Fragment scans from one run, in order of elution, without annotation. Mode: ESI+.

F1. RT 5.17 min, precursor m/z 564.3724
Ion m/z,RelativeIntensity
125.096,100.0
387.239,60.0
227.126,51.5
562.345,49.3
369.228,47.7
529.336,47.7
561.338,41.7
173.101,41.1
525.316,40.0
547.351,40.0
217.143,38.9
97.097,38.4
527.370,36.2
123.082,35.9
165.130,35.4
547.288,34.8
193.118,34.5
293.207,34.5

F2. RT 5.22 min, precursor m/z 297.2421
Ion m/z,RelativeIntensity
279.233,100.0
121.100,50.3
280.233,44.4
151.112,40.4
123.119,38.9
95.087,35.2
167.101,33.0
295.191,32.7
139.110,29.6
203.189,29.6
145.100,29.3
261.181,28.4
111.114,28.1
133.102,27.8
177.128,26.5
275.731,26.2
177.086,25.0
239.161,24.1

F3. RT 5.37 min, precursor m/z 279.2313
Ion m/z,RelativeIntensity
279.233,100.0
163.112,44.9
107.081,36.1
97.099,35.4
261.219,35.0
124.113,29.2
204.094,27.5
191.086,26.2
247.064,25.2
192.079,24.5
135.116,24.1
159.115,23.1
231.120,23.1
208.112,22.8
121.097,22.4
117.067,21.8
233.137,21.8
250.224,21.8

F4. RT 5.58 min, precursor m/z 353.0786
Ion m/z,RelativeIntensity
353.080,100.0
337.243,53.5
133.097,36.2
192.107,35.8
351.220,34.5
169.091,32.8
270.240,31.9
205.127,31.0
108.097,30.2
153.127,30.2
317.209,28.4
337.297,28.4
339.264,28.4
228.057,28.0
135.085,27.6
177.160,27.6
93.063,26.7
147.080,26.7

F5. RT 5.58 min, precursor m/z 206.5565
Ion m/z,RelativeIntensity
105.033,100.0
195.047,53.1
197.009,35.1
135.114,30.6
161.992,26.5
119.085,26.1
149.098,25.3
189.064,24.5
121.098,24.1
178.105,24.1
194.099,24.1
85.068,22.0
76.946,20.4
133.056,20.4
91.930,20.0
179.001,20.0
107.092,19.2
159.085,19.2

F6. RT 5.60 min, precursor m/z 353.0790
Ion m/z,RelativeIntensity
353.079,100.0
261.219,52.3
97.101,33.3
109.095,32.9
229.013,32.1
149.132,30.8
146.998,30.4
163.148,30.4
141.091,29.5
334.180,29.5
208.064,29.1
335.221,27.9
133.102,26.6
161.095,26.6
231.169,26.6
313.239,26.2
189.129,25.7
187.147,25.3

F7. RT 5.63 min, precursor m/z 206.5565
Ion m/z,RelativeIntensity
105.032,100.0
179.000,95.8
197.010,85.0
147.085,69.2
195.044,69.2
153.066,51.7
197.084,43.3
149.088,40.0
204.142,36.7
84.954,35.8
187.114,35.8
133.100,28.3
160.986,25.8
161.999,24.2

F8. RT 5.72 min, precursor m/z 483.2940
Ion m/z,RelativeIntensity
253.141,100.0
334.093,31.9
481.313,27.0
149.063,25.5
167.103,21.4
449.309,19.8
227.193,19.4
251.125,18.0
445.323,16.0
134.074,15.6
252.793,15.2
155.084,15.0
255.153,14.6
275.121,14.4
244.133,14.2
261.216,14.2
135.114,14.0
199.127,14.0

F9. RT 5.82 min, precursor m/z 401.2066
Ion m/z,RelativeIntensity
401.204,100.0
399.296,26.3
345.142,19.8
97.063,18.2
269.215,15.7
365.273,14.8
399.254,14.6
113.097,14.3
203.130,13.1
147.121,12.6
91.051,12.5
323.170,11.7
213.162,11.1
367.290,11.1
385.302,11.1
127.074,10.9
385.162,10.9
132.106,10.7

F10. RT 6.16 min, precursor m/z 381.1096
Ion m/z,RelativeIntensity
381.112,100.0
379.249,16.1
323.163,15.7
195.113,12.6
362.238,12.6
113.090,12.3
351.282,12.3
96.084,11.9
119.085,11.1
205.120,11.1
222.113,11.1
321.200,10.7
167.109,10.5
177.165,10.5
325.257,10.5
360.209,10.5
149.090,10.3
184.070,10.3

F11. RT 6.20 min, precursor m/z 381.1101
Ion m/z,RelativeIntensity
381.111,100.0
203.113,11.9
187.145,11.1
159.115,10.9
101.058,10.4
177.853,10.4
263.198,10.4
322.309,10.4
375.201,10.4
225.086,10.3
115.078,9.6
123.076,9.5
145.096,9.5
137.134,9.0
217.155,8.9
305.279,8.9
249.115,8.7
265.150,8.5

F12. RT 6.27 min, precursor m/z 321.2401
Ion m/z,RelativeIntensity
321.241,100.0
303.233,12.5
281.241,12.1
111.118,11.5
175.147,10.4
319.224,10.0
139.143,9.8
263.238,9.8
109.095,6.6
135.114,6.5
137.129,6.4
147.117,6.3
292.135,6.3
97.101,6.2
101.060,6.2
211.085,6.0
151.092,5.9
205.155,5.9

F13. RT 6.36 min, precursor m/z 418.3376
Ion m/z,RelativeIntensity
271.143,100.0
215.066,84.5
187.065,82.5
169.050,74.4
401.306,68.4
299.218,40.4
159.065,31.9
141.047,25.9
327.216,16.7
402.312,16.2
216.071,15.6
300.219,14.0
272.145,13.5
345.230,12.2
243.142,12.1
133.116,11.4
123.034,10.9
197.056,8.1

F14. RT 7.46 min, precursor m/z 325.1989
Ion m/z,RelativeIntensity
325.199,100.0
307.266,11.2
75.070,9.5
121.106,9.1
163.145,8.8
213.181,7.3
156.135,6.8
296.340,6.8
97.099,6.7
123.117,6.7
95.084,6.6
151.146,6.3
185.154,6.3
153.127,6.1
157.136,6.1
241.164,6.1
308.308,5.9
247.174,5.8

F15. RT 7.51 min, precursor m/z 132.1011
Ion m/z,RelativeIntensity
132.102,100.0
86.096,50.7
87.098,15.5

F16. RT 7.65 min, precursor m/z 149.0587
Ion m/z,RelativeIntensity
149.058,100.0
105.034,31.8
106.142,3.6
144.158,1.3

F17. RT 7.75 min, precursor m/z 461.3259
Ion m/z,RelativeIntensity
443.314,100.0
461.332,91.3
445.364,70.8
409.340,68.4
459.334,65.6
444.343,45.5
458.310,45.5
187.099,45.1
365.282,43.5
383.296,43.1
121.097,41.5
243.143,40.7
427.363,40.7
203.180,37.9
132.088,36.0
219.141,36.0
313.279,36.0
407.341,35.2

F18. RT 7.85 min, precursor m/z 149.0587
Ion m/z,RelativeIntensity
149.058,100.0
105.033,19.4
98.935,13.7

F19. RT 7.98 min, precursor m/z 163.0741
Ion m/z,RelativeIntensity
163.077,100.0
105.032,75.4
118.072,38.5
114.960,34.6
106.036,10.8

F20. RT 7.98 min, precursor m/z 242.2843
Ion m/z,RelativeIntensity
242.282,100.0
147.080,20.8
164.081,19.2
137.132,17.9
225.155,17.9
160.115,16.9
179.935,16.6
184.076,15.6
105.039,14.3
183.106,14.3
200.121,14.3
144.106,14.0
127.080,13.3
209.155,13.0
205.015,12.0
120.015,5.5
119.871,3.6

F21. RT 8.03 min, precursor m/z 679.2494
Ion m/z,RelativeIntensity
365.136,100.0
337.105,39.9
366.137,22.8
677.466,15.8
563.374,11.8
676.422,10.4
427.279,10.2
233.169,9.0
663.441,8.6
403.236,7.8
676.465,7.8
130.139,7.7
258.194,7.4
377.271,7.3
496.339,7.3
670.447,6.9
475.344,6.4
117.084,6.3

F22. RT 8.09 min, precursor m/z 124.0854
Ion m/z,RelativeIntensity
124.086,100.0
116.125,8.1
107.057,6.2

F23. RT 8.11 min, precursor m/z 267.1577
Ion m/z,RelativeIntensity
267.155,100.0
209.118,17.5
249.142,17.3
97.102,13.6
207.092,12.6
196.181,12.0
203.064,11.7
209.083,11.7
171.113,10.8
167.107,10.3
149.103,9.4
108.997,8.9
125.074,8.7
153.051,8.1
189.813,8.1
248.168,7.6
191.102,6.0
264.199,4.8

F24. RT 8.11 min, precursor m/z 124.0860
Ion m/z,RelativeIntensity
124.086,100.0
107.066,9.7
83.057,4.2

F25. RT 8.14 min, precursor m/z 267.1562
Ion m/z,RelativeIntensity
267.157,100.0
171.118,12.2
95.084,12.0
193.125,11.4
249.206,11.4
254.858,11.4
125.098,11.2
169.044,11.0
248.153,11.0
209.120,10.0
175.130,9.8
231.135,9.8
149.095,9.6
190.133,9.1
228.228,8.9
180.138,7.7
108.086,7.3
183.114,6.9

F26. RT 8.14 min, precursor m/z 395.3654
Ion m/z,RelativeIntensity
393.353,100.0
395.366,93.3
173.129,69.1
119.083,63.0
288.281,60.0
81.068,54.5
309.293,44.8
98.860,44.2
151.095,40.6
157.098,40.0
377.326,40.0
393.287,40.0
97.096,39.4
123.116,38.8
145.103,38.8
184.232,38.8
238.166,38.8
354.251,38.8

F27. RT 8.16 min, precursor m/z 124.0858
Ion m/z,RelativeIntensity
124.086,100.0
124.037,15.5
123.087,10.8
123.054,8.1
123.116,3.5

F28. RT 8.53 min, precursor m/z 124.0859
Ion m/z,RelativeIntensity
124.086,100.0
113.927,5.6
107.057,5.0

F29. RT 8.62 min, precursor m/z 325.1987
Ion m/z,RelativeIntensity
325.196,100.0
284.292,83.8
285.295,17.4
323.178,10.7
99.047,10.5
176.076,10.5
227.159,10.3
233.896,10.3
95.088,9.9
213.053,9.9
298.300,9.4
159.095,8.8
238.872,8.8
197.073,8.3
239.902,8.3
168.108,8.0
249.159,8.0
185.156,7.7

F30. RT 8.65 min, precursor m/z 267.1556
Ion m/z,RelativeIntensity
267.156,100.0
249.145,11.4
105.065,10.5
154.024,10.2
207.118,10.0
245.299,10.0
109.120,9.6
225.104,9.4
197.123,9.3
214.021,9.0
207.081,8.3
166.083,8.2
212.103,8.2
209.117,7.7
250.151,7.6
176.116,7.3
106.983,6.2
231.138,6.2

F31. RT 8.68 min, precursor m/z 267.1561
Ion m/z,RelativeIntensity
267.158,100.0
249.148,32.1
228.847,22.7
121.102,18.0
167.055,18.0
252.205,16.5
123.043,15.6
173.098,15.6
183.106,15.1
167.106,14.1
123.078,13.6
161.092,13.3
209.120,12.8
213.126,11.9
206.124,11.6
225.059,11.6
191.105,10.4
265.140,9.9

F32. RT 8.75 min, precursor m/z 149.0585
Ion m/z,RelativeIntensity
149.058,100.0
105.033,31.8
80.949,15.9
130.046,15.9
105.133,5.7

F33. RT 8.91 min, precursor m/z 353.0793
Ion m/z,RelativeIntensity
351.214,100.0
227.130,22.1
321.179,21.4
351.089,20.8
87.041,20.5
141.089,20.2
251.124,19.2
159.095,18.9
215.145,18.0
121.100,16.4
123.076,16.4
99.091,16.1
285.306,15.5
187.098,15.1
285.057,14.5
133.138,13.9
230.142,13.6
350.412,13.6

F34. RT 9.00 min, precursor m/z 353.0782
Ion m/z,RelativeIntensity
351.212,100.0
351.174,55.6
353.082,44.4
334.299,34.8
139.988,23.7
209.062,21.5
339.209,20.1
315.186,18.3
112.109,17.9
333.192,16.5
136.118,15.8
335.318,15.8
334.190,15.4
229.247,13.3
245.224,12.5
284.105,11.8
351.115,10.0
229.163,9.7

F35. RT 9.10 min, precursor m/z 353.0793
Ion m/z,RelativeIntensity
353.076,100.0
351.217,95.7
351.186,88.7
351.139,35.2
351.305,28.3
217.103,24.8
329.256,24.8
333.225,24.8
253.141,24.4
126.973,23.0
311.191,22.2
336.305,21.7
181.084,20.4
195.136,20.4
152.106,20.0
151.095,19.1
295.146,18.3
243.940,17.8

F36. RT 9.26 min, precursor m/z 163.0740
Ion m/z,RelativeIntensity
105.033,100.0
163.075,52.6
123.107,22.6
123.074,22.2
160.082,17.0
120.078,13.7
97.026,7.0
144.820,2.2

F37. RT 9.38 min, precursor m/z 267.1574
Ion m/z,RelativeIntensity
267.157,100.0
249.149,12.9
205.118,9.2
232.207,8.3
121.017,7.5
251.184,7.0
265.137,6.9
206.770,6.5
250.155,6.2
209.115,5.7
181.116,5.6
251.292,5.5
211.048,5.1
248.160,4.2
120.052,3.3
265.212,3.2
251.131,2.8
81.879,0.8

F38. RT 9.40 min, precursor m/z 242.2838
Ion m/z,RelativeIntensity
242.286,100.0
106.959,9.1
124.076,8.8
101.060,8.2
227.129,8.2
223.119,7.3
225.116,6.2
202.083,6.0
99.077,5.1
208.144,3.8

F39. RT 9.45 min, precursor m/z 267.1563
Ion m/z,RelativeIntensity
267.156,100.0
191.106,24.7
265.141,15.3
151.109,15.1
164.075,12.5
135.086,12.3
193.053,11.2
122.099,10.6
209.111,10.6
249.144,10.2
207.075,9.2
250.148,7.2
264.160,6.5
264.991,4.7
141.089,4.5
132.912,1.2
254.734,1.2

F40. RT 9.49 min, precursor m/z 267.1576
Ion m/z,RelativeIntensity
267.157,100.0
265.144,13.5
82.942,11.3
167.056,10.2
111.074,9.9
249.155,9.0
189.124,8.5
149.093,8.0
185.116,7.8
199.088,7.8
182.967,7.5
233.098,7.5
195.961,5.9
251.181,3.8
220.957,3.1
151.929,1.0

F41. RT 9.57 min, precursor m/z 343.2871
Ion m/z,RelativeIntensity
163.140,100.0
105.073,42.4
327.324,16.9
163.175,16.0
99.082,15.8
164.141,15.3
341.401,14.7
161.117,14.4
137.145,14.2
159.024,14.2
209.201,14.0
206.952,13.3
244.221,13.1
141.018,12.9
173.207,12.9
276.313,12.0
167.107,11.7
195.175,10.8

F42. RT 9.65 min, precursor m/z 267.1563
Ion m/z,RelativeIntensity
267.157,100.0
249.146,9.5
98.917,7.6
201.932,6.9
209.110,6.8
265.142,6.3
169.119,6.1
208.086,5.8
210.127,5.5
251.136,5.3
221.136,5.2
237.130,5.1
115.007,5.0
189.120,5.0
213.137,4.7
208.175,4.6
248.118,4.4
168.105,4.3

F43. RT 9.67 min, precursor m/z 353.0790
Ion m/z,RelativeIntensity
351.214,100.0
353.078,49.9
351.151,25.9
193.147,21.3
187.114,21.0
80.964,20.5
267.164,18.7
138.053,18.4
307.245,16.7
216.929,16.1
351.118,15.3
226.946,15.0
334.271,15.0
167.043,14.4
103.086,13.8
333.204,13.8
147.013,13.5
177.117,13.5

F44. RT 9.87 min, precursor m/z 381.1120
Ion m/z,RelativeIntensity
363.315,100.0
381.109,88.8
221.143,49.3
242.921,49.3
184.885,45.8
365.246,45.8
151.100,40.1
173.161,38.0
334.209,38.0
132.985,37.3
117.087,36.6
195.122,35.9
174.937,34.5
178.018,33.1
297.100,31.0
364.331,31.0
89.057,30.3
90.975,30.3

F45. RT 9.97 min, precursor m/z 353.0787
Ion m/z,RelativeIntensity
353.079,100.0
351.210,25.4
186.926,23.3
256.208,22.5
231.150,22.2
204.958,20.1
153.060,19.5
255.096,18.2
141.072,17.1
351.122,16.3
232.148,16.0
263.927,16.0
268.914,16.0
300.911,15.5
222.905,15.2
262.824,15.2
90.977,14.7
243.999,14.7

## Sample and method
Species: Homo sapiens
Instrument: maXis
Preparation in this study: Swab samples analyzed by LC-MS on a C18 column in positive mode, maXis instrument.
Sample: material: skin swab, hand; method: C18 column, positive mode, maXis
Project: Surferbiome London
Repository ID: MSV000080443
